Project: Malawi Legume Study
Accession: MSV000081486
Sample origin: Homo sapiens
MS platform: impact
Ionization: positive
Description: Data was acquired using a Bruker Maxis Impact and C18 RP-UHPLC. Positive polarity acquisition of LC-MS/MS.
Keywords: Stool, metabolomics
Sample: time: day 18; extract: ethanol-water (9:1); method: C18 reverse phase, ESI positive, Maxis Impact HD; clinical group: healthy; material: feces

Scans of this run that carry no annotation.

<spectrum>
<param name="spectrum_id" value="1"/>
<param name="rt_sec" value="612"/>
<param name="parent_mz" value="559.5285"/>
<ms2>
<pt mz="90.9778" intensity="11"/>
<pt mz="158.9614" intensity="8"/>
<pt mz="226.9506" intensity="27"/>
<pt mz="256.9654" intensity="8"/>
<pt mz="284.8136" intensity="6"/>
<pt mz="293.0051" intensity="7"/>
<pt mz="320.9621" intensity="5"/>
<pt mz="322.1356" intensity="6"/>
<pt mz="422.9427" intensity="5"/>
<pt mz="488.2377" intensity="5"/>
<pt mz="554.7147" intensity="5"/>
<pt mz="557.4169" intensity="9"/>
<pt mz="557.4857" intensity="7"/>
<pt mz="559.5208" intensity="100"/>
</ms2>
</spectrum>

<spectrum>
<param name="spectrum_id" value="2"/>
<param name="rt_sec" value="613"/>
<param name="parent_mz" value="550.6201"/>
<ms2>
<pt mz="181.0116" intensity="10"/>
<pt mz="296.3310" intensity="19"/>
<pt mz="298.3471" intensity="100"/>
<pt mz="299.3526" intensity="12"/>
<pt mz="302.9609" intensity="10"/>
<pt mz="345.1288" intensity="9"/>
<pt mz="345.2365" intensity="12"/>
<pt mz="468.9837" intensity="9"/>
<pt mz="481.2197" intensity="10"/>
<pt mz="484.9472" intensity="9"/>
<pt mz="488.0826" intensity="9"/>
<pt mz="546.9161" intensity="11"/>
<pt mz="548.5135" intensity="10"/>
<pt mz="548.6097" intensity="10"/>
</ms2>
</spectrum>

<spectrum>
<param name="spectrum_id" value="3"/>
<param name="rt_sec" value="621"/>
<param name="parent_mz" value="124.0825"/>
<ms2>
<pt mz="83.0588" intensity="4"/>
<pt mz="84.0617" intensity="1"/>
<pt mz="124.0864" intensity="100"/>
</ms2>
</spectrum>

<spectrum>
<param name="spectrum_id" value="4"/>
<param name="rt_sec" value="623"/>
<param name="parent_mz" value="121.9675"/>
<ms2>
<pt mz="100.9482" intensity="11"/>
<pt mz="121.9661" intensity="100"/>
</ms2>
</spectrum>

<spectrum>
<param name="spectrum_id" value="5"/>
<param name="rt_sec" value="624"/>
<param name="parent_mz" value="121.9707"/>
<ms2>
<pt mz="98.9479" intensity="100"/>
<pt mz="105.0671" intensity="72"/>
</ms2>
</spectrum>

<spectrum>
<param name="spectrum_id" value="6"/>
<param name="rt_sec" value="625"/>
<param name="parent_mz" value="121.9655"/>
<ms2>
<pt mz="121.9659" intensity="100"/>
<pt mz="122.0715" intensity="10"/>
<pt mz="122.0980" intensity="24"/>
</ms2>
</spectrum>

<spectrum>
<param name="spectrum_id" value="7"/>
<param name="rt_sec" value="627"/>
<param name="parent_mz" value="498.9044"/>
<ms2>
<pt mz="90.9753" intensity="19"/>
<pt mz="148.0049" intensity="7"/>
<pt mz="154.9904" intensity="6"/>
<pt mz="158.9637" intensity="56"/>
<pt mz="226.9512" intensity="100"/>
<pt mz="227.9424" intensity="9"/>
<pt mz="362.9267" intensity="14"/>
<pt mz="365.1005" intensity="7"/>
<pt mz="412.7346" intensity="7"/>
<pt mz="418.9810" intensity="7"/>
<pt mz="430.9214" intensity="6"/>
<pt mz="455.0210" intensity="6"/>
<pt mz="495.8073" intensity="9"/>
<pt mz="497.2745" intensity="11"/>
</ms2>
</spectrum>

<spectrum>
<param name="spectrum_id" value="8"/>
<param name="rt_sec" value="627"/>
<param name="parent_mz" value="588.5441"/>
<ms2>
<pt mz="102.0711" intensity="14"/>
<pt mz="107.9694" intensity="12"/>
<pt mz="216.9167" intensity="22"/>
<pt mz="226.9562" intensity="28"/>
<pt mz="256.9577" intensity="14"/>
<pt mz="310.3014" intensity="13"/>
<pt mz="352.8949" intensity="26"/>
<pt mz="389.1738" intensity="13"/>
<pt mz="420.8909" intensity="13"/>
<pt mz="438.9799" intensity="13"/>
<pt mz="494.9014" intensity="20"/>
<pt mz="497.9081" intensity="15"/>
<pt mz="545.0051" intensity="14"/>
<pt mz="588.5475" intensity="100"/>
</ms2>
</spectrum>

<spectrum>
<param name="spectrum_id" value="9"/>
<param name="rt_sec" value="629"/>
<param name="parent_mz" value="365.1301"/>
<ms2>
<pt mz="83.0609" intensity="7"/>
<pt mz="90.9760" intensity="66"/>
<pt mz="137.0591" intensity="5"/>
<pt mz="158.9648" intensity="83"/>
<pt mz="162.9986" intensity="11"/>
<pt mz="226.8917" intensity="7"/>
<pt mz="226.9519" intensity="100"/>
<pt mz="227.9281" intensity="6"/>
<pt mz="227.9521" intensity="12"/>
<pt mz="252.8807" intensity="7"/>
<pt mz="264.1277" intensity="5"/>
<pt mz="291.1568" intensity="6"/>
<pt mz="363.1884" intensity="8"/>
<pt mz="365.1347" intensity="48"/>
</ms2>
</spectrum>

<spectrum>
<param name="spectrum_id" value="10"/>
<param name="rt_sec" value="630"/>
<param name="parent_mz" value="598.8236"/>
<ms2>
<pt mz="158.9624" intensity="24"/>
<pt mz="181.0751" intensity="9"/>
<pt mz="191.0183" intensity="13"/>
<pt mz="195.9741" intensity="28"/>
<pt mz="226.9509" intensity="100"/>
<pt mz="233.0847" intensity="11"/>
<pt mz="263.9535" intensity="19"/>
<pt mz="362.9263" intensity="22"/>
<pt mz="368.9418" intensity="14"/>
<pt mz="431.0735" intensity="10"/>
<pt mz="442.8695" intensity="10"/>
<pt mz="504.9285" intensity="32"/>
<pt mz="596.4030" intensity="14"/>
<pt mz="596.8785" intensity="14"/>
</ms2>
</spectrum>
